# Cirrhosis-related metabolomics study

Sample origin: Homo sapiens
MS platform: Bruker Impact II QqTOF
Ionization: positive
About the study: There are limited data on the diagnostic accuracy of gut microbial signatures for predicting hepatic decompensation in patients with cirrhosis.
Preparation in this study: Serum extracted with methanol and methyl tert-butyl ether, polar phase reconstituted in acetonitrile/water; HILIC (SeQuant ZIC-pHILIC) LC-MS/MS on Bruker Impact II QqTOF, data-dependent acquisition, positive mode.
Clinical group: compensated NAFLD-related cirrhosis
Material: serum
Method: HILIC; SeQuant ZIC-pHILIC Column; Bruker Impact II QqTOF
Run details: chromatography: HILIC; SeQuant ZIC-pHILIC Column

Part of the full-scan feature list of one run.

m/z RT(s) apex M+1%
315.204 980 8.1e2 -
191.082 981 7.9e2 -
295.156 984 7.1e2 -
279.210 987 2.1e3 -
264.223 987 5.5e2 -
311.209 987 5.3e2 -
135.107 991 6.8e2 -
159.002 993 4.8e2 -
119.094 993 4.6e2 -
266.197 995 7.0e2 -
175.033 995 4.1e2 -
190.144 1000 8.6e2 -
315.239 1002 5.8e2 -
148.065 1002 5.1e2 -
173.991 1002 4.6e2 -
190.145 1004 4.0e2 -
177.066 1007 5.3e2 -
83.025 1007 1.8e3 -
119.094 1007 5.5e2 -
309.172 1008 5.8e2 -
125.076 1009 4.4e2 -
173.991 1010 5.9e2 -
155.980 1011 9.3e2 -
217.045 1011 3.3e2 -
307.216 1012 7.0e2 -
277.021 1013 4.1e2 -
132.106 1014 5.7e2 -
523.351 1017 1.3e3 -
719.445 1019 1.1e3 -
545.331 1022 2.0e3 31
292.205 1022 1.9e3 -
157.114 1022 5.3e2 -
158.098 1022 1.3e3 -
127.103 1022 1.0e3 -
82.030 1022 7.1e2 -
393.202 1025 1.8e3 -
140.073 1025 1.5e3 -
497.187 1025 1.4e3 -
415.184 1025 1.3e3 -
155.084 1025 6.1e2 -
